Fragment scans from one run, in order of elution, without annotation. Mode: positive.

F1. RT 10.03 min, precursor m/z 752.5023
439.2031:14 440.2285:6 495.2667:80 496.2648:20 551.3272:87 552.3329:42 553.3371:8 607.3903:100 608.3921:34 609.3986:9 663.4551:46 664.4529:24 685.4375:9 686.4353:5

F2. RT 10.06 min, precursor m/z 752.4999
439.1991:11 495.2668:81 496.2776:33 497.2791:7 551.3287:88 552.3307:31 553.3375:6 607.3898:100 608.3928:28 609.3831:8 663.4471:44 664.4534:36 665.4552:10 685.4412:7

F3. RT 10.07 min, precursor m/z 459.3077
111.1172:1 153.0972:2 157.0988:1 165.0835:1 211.1430:1 263.1655:1 313.2673:1 403.2808:1 456.4604:2 457.3497:40 459.3078:100

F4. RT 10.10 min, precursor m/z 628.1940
167.0548:21 223.0641:61 224.0633:13 225.0431:41 285.0103:53 299.0609:84 300.0636:19 303.0192:21 355.0699:100 356.0712:44 357.0680:22 359.0286:36 371.1025:15 373.0780:15

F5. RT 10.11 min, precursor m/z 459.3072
109.0939:2 119.0922:2 130.0686:2 136.0520:3 140.0601:2 163.1061:2 178.1754:2 282.1870:2 313.0248:2 418.2302:2 457.2839:2 457.3513:42 459.3083:100

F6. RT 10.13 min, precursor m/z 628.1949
223.0643:60 225.0417:40 226.0414:15 285.0095:52 297.0822:14 299.0609:73 300.0648:17 303.0211:22 355.0703:100 356.0678:48 357.0695:28 359.0279:39 360.0255:15 373.0817:16

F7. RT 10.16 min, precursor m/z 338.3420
109.0951:4 149.1326:9 150.0878:6 152.1046:6 183.1038:5 194.0789:8 209.1873:5 224.1282:100 225.1337:15 262.1278:5 294.1743:6 296.3317:5 336.2531:55 338.3438:4

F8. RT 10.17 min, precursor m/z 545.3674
157.1247:21 167.0706:10 183.0655:12 185.0808:12 215.1645:9 233.1783:6 258.1301:7 353.2271:11 432.2327:7 434.2516:8 505.3214:8 543.3254:7 543.3795:8 545.3704:100

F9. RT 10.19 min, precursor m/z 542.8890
115.0783:15 156.0683:29 157.1227:100 177.0891:21 215.1672:29 240.1992:16 258.1315:23 313.2004:17 370.2667:26 371.2497:30 432.2359:27 482.3807:46 484.3793:19 540.5381:26

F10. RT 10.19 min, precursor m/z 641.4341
117.0895:22 157.1246:15 175.1321:20 233.1751:27 280.1549:37 298.1685:15 389.2531:33 429.2859:11 447.2930:37 477.3122:11 487.3249:11 505.3398:17 563.3704:11 641.4400:100

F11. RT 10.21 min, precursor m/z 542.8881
115.0745:17 156.0623:16 157.1226:100 177.0864:26 215.1628:22 256.2646:16 258.1375:18 353.2219:24 370.2634:37 371.2359:33 429.2783:28 432.2264:15 482.3888:49 487.3220:17

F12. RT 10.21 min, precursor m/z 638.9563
117.0922:62 175.1337:79 186.1273:54 233.1743:79 278.1371:40 280.1555:100 298.1642:55 331.2108:86 389.2582:67 447.2943:94 448.3002:42 477.3209:46 505.3304:73 563.3786:83

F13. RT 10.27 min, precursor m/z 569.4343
157.1013:47 158.1049:4 163.1130:6 219.1734:31 220.1740:4 251.1437:19 306.1942:4 307.2055:32 308.2069:7 363.2684:100 364.2726:26 365.2794:4 513.3752:5 569.4338:57

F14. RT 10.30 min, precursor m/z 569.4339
157.1008:34 158.1062:5 163.1104:9 219.1744:36 251.1444:24 283.2758:5 306.1954:6 307.2051:27 308.2134:5 311.3079:5 363.2687:100 364.2719:33 513.3716:9 569.4332:61

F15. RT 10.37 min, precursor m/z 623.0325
289.9450:9 331.9544:12 351.9597:9 393.9711:24 413.9763:13 415.9719:15 455.9890:22 457.9834:6 475.9947:19 477.9893:43 540.0062:100 541.0117:12 558.0170:29 623.0319:89

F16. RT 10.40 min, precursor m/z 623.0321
289.9409:6 331.9534:12 351.9578:9 393.9703:22 413.9776:14 415.9721:14 455.9869:21 457.9839:7 475.9919:22 477.9889:36 540.0050:100 541.0051:12 558.0152:34 623.0318:99

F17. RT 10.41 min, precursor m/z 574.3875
115.0787:4 157.1238:18 175.1326:5 179.0742:7 239.0530:6 241.0678:13 297.1341:7 353.2327:5 371.2332:11 429.2836:10 487.3333:5 555.3533:5 572.0279:8 574.3884:100

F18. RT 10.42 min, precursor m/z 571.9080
139.0728:13 157.1219:100 158.1273:12 209.1299:11 215.1632:22 239.0525:13 241.0714:13 311.2903:13 371.2407:15 473.2923:13 487.3274:11 568.5636:12 569.4536:20 569.5663:12

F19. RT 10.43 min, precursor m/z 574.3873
99.0841:4 124.0847:4 157.1201:16 169.0523:3 215.1626:4 221.0446:3 241.0708:3 295.1883:4 331.2393:3 353.2309:4 371.2379:3 429.2839:5 572.0316:4 574.3882:100

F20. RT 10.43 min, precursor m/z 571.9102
115.0736:16 117.0902:19 157.1230:100 175.1297:15 177.1192:27 215.1642:42 241.0723:29 255.1570:18 295.1900:20 371.2457:25 429.2791:26 568.5639:23 569.4263:16 569.5714:33

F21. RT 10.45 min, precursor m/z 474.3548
132.1056:4 155.0734:3 171.0732:4 200.1108:3 203.0475:3 211.1285:3 214.0597:3 250.1045:6 360.2206:3 362.2257:30 432.2025:8 471.3631:20 472.3675:12 474.3542:100

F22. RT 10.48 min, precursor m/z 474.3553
119.0880:4 132.0991:7 136.0548:6 155.1241:4 247.1695:4 250.1021:9 294.1730:6 362.2328:24 363.2283:6 432.2010:23 471.3586:16 472.3298:4 472.3736:12 474.3554:100

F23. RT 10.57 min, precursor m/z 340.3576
100.0778:9 102.0900:5 109.1035:4 134.1030:4 135.1168:4 173.1742:5 186.1951:4 192.0473:4 294.1771:5 321.1472:4 337.3684:4 338.2397:4 338.2838:39 340.3581:100

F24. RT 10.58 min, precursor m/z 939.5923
415.1698:4 416.1783:3 471.2369:3 472.2409:6 473.2625:2 527.3048:3 528.3022:3 563.2189:2 564.2398:2 581.2238:2 582.2485:3 661.4117:2 694.3535:2 939.5959:100

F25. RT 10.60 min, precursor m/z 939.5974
219.1706:2 415.1765:5 416.1800:3 471.2375:4 472.2340:4 473.2482:2 527.2921:3 528.3013:6 529.3063:3 582.2319:4 583.2308:3 584.3489:2 640.4254:2 939.5938:100

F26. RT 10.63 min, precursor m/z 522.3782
121.0988:2 130.0833:2 132.1019:11 132.9906:2 133.1023:2 138.0861:2 149.0239:100 150.0249:8 167.0327:11 168.0370:2 189.1649:2 279.1642:2 285.1273:2 367.2323:2

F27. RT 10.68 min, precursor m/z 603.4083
115.0778:6 157.1228:35 215.1658:10 353.2260:8 371.2440:8 377.1891:7 487.3217:9 545.3632:6 564.3788:5 582.3886:5 601.3954:5 601.4708:6 601.5283:23 603.4117:100

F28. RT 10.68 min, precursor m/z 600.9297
99.0811:8 115.0735:6 157.1220:100 177.1184:14 177.1648:5 215.1650:20 273.2051:6 295.1842:10 371.2343:15 429.2803:15 487.3188:6 543.3530:7 545.3646:6 599.3334:7

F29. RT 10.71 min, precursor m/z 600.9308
115.0726:9 117.0921:9 157.1214:100 158.1257:11 175.1301:10 206.1429:9 215.1630:30 233.1732:10 331.2433:9 353.2353:9 371.2416:10 429.2769:17 469.3159:10 487.3278:13

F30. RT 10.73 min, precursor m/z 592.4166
109.0355:14 157.1224:100 207.1037:18 213.0744:49 215.1669:21 233.1783:20 309.3276:34 310.3105:77 327.3334:52 429.2767:17 430.2896:22 517.3110:15 533.3837:35 589.4559:15

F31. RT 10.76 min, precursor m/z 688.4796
103.1005:5 216.1375:7 244.1318:6 308.1477:18 309.1539:14 516.3260:17 574.3391:5 576.3444:8 577.3522:6 628.4527:32 629.4571:16 685.4349:17 686.4387:21 688.4759:100

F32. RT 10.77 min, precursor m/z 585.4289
163.1106:9 211.0606:7 213.0772:14 219.1727:29 249.1299:11 250.1301:7 282.2788:11 305.1878:29 306.1931:7 439.2546:7 511.3534:11 512.3510:9 558.0136:8 585.4275:100

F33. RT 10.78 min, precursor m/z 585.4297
139.0773:9 163.1087:6 213.0483:6 213.0789:12 219.1743:56 220.1775:8 249.1244:26 282.2832:10 305.1917:46 306.1945:11 323.1962:6 511.3502:8 558.0174:16 585.4304:100

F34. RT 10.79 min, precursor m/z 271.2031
98.0619:9 140.1067:22 142.0803:6 161.1296:6 167.1173:17 168.0998:39 169.0838:7 207.1506:14 210.1104:6 212.1322:7 225.1610:100 226.1443:46 227.1489:9 254.2418:10

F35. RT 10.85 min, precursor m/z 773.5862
125.0866:5 156.0564:5 219.1738:88 220.1733:8 235.1319:6 267.1732:5 299.0667:7 299.2661:6 355.0697:6 356.0704:7 367.1385:5 511.3468:6 732.2988:6 773.5869:100

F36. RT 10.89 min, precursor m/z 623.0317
331.9537:14 351.9631:10 393.9699:26 413.9767:14 415.9717:17 455.9881:22 457.9822:6 475.9918:22 477.9897:35 540.0068:100 541.0023:13 558.0162:31 559.0163:7 623.0330:84

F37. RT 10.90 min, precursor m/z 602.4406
165.1698:5 223.1014:8 227.0920:5 265.1182:6 324.1545:5 361.1829:7 376.1753:5 378.1785:10 378.2109:5 490.3098:40 491.3214:14 545.3601:6 600.4216:23 602.4367:100

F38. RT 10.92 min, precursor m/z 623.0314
289.9422:8 331.9565:12 351.9604:9 353.9562:6 393.9702:25 413.9765:15 415.9698:14 455.9895:19 475.9913:23 477.9909:42 540.0068:100 541.0081:11 558.0168:33 623.0323:85

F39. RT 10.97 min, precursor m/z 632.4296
132.1061:5 157.1233:28 175.1329:5 177.1187:6 179.1428:4 206.1391:5 215.1685:7 295.1994:3 331.2487:4 353.2339:3 371.2379:6 429.2807:10 430.2866:3 632.4308:100

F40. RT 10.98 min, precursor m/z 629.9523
117.0936:19 157.1233:100 177.1247:9 206.1396:18 215.1268:15 215.1662:38 216.1702:13 233.1682:9 353.2210:9 371.2394:10 429.2790:12 469.3198:9 621.4146:11 628.2385:9

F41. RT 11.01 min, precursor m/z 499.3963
120.0841:3 121.1571:4 136.1102:5 192.1487:5 269.0873:3 351.2798:4 356.1259:5 497.3750:4 499.3961:100

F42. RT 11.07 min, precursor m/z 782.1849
223.0682:32 225.0538:33 285.0092:22 299.0601:47 300.0598:25 301.0611:31 355.0682:29 356.0700:39 357.0676:47 358.0711:40 360.0298:22 361.0257:29 373.0980:59 782.1844:100

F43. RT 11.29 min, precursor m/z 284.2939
167.1227:9 168.0995:7 172.1673:6 207.1494:6 212.1707:6 225.1586:20 238.1108:13 239.1084:6 240.1432:6 240.2322:7 266.1408:6 282.1418:6 282.2711:7 284.2935:100

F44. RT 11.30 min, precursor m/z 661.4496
115.0746:3 157.1216:15 158.1234:5 177.1151:3 215.1650:5 353.2281:5 371.2369:4 411.2718:3 429.2848:4 430.2892:2 489.3581:3 545.3664:3 659.5156:13 661.4512:100

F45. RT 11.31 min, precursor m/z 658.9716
115.0739:26 149.1342:9 157.1224:100 158.1219:13 193.1422:9 206.1428:10 215.1663:32 216.1679:14 233.1755:13 264.1910:12 371.2553:24 429.2789:10 487.3189:15 603.4113:13

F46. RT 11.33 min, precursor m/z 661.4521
157.1203:28 175.1329:6 177.1125:10 210.1256:4 215.1646:14 291.2156:5 331.1516:4 371.2366:11 389.2499:6 429.2782:12 489.3513:7 659.5090:25 659.5541:14 661.4470:100

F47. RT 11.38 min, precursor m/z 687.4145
288.1235:5 299.0572:7 357.0662:4 377.2698:4 409.3224:4 645.3772:7 685.3550:5 685.4446:13 685.5264:5 687.4133:100

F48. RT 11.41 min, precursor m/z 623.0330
289.9406:12 331.9528:17 351.9608:26 393.9746:35 413.9772:21 415.9679:17 455.9864:29 457.9816:11 475.9965:26 477.9881:58 540.0051:100 541.0070:17 558.0190:48 623.0342:88

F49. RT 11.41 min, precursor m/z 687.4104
125.0949:6 133.1032:6 139.0781:7 336.2173:5 355.0658:16 483.3677:5 517.3986:7 645.3611:16 646.3697:6 685.2848:6 685.4326:28 687.4129:100

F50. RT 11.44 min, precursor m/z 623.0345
331.9563:12 351.9569:9 353.9536:9 393.9729:30 395.9605:11 413.9753:19 415.9715:16 455.9853:30 475.9934:28 477.9928:37 540.0051:100 541.0122:11 558.0181:44 623.0313:69

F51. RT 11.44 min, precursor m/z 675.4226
123.0446:4 143.0410:4 207.1357:4 357.1416:4 434.0909:4 515.1804:4 675.4247:100

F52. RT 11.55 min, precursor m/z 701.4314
158.9670:2 193.0071:2 307.1812:2 595.3719:2 655.3835:2 701.4293:100

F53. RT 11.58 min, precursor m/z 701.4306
132.0999:3 159.0426:3 267.0530:3 311.3159:3 349.1469:2 373.0801:2 533.4585:2 699.2610:3 699.4031:3 701.4257:100

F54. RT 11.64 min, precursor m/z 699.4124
149.1332:4 163.1351:4 219.1663:4 223.1129:4 283.1058:4 439.2037:7 499.2433:4 508.3042:4 511.2513:5 697.5883:5 699.4161:100

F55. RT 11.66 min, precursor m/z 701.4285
126.0588:3 177.0936:4 211.0351:3 213.0619:3 355.0821:3 681.2849:3 699.4167:51 701.4311:100

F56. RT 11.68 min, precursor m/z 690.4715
99.0818:7 115.0771:14 157.1217:42 158.1244:8 206.1409:12 215.1650:8 235.1582:8 273.2039:8 313.1963:9 430.2841:6 679.4682:8 687.5543:8 688.5054:8 690.4753:100

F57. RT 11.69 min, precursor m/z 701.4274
113.0613:4 195.1091:4 229.1513:5 699.4144:37 701.4312:100

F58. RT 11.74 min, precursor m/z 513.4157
132.1017:3 284.2766:4 305.1280:4 513.4122:100

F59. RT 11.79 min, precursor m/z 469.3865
123.0405:2 129.1022:2 132.0564:2 198.9576:2 376.1441:2 429.2941:2 467.2612:2 467.3839:3 469.3877:100

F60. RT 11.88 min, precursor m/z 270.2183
126.0894:12 138.0848:6 140.1069:25 167.1175:22 168.1027:41 169.0846:11 196.1296:8 207.1509:25 210.1100:10 224.1244:11 225.1594:100 226.1457:58 230.1426:14 270.2195:10

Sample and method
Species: Cutibacterium acnes
MS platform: maXis
Preparation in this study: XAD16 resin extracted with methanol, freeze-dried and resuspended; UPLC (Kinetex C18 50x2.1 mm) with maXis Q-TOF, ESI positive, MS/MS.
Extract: methanol-water (4:1)
Material: culture XAD16 extract
Method: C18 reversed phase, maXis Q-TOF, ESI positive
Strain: KPA171202
Setting: anaerobic
Treatment: monoculture
Medium: BHI with XAD16
Project: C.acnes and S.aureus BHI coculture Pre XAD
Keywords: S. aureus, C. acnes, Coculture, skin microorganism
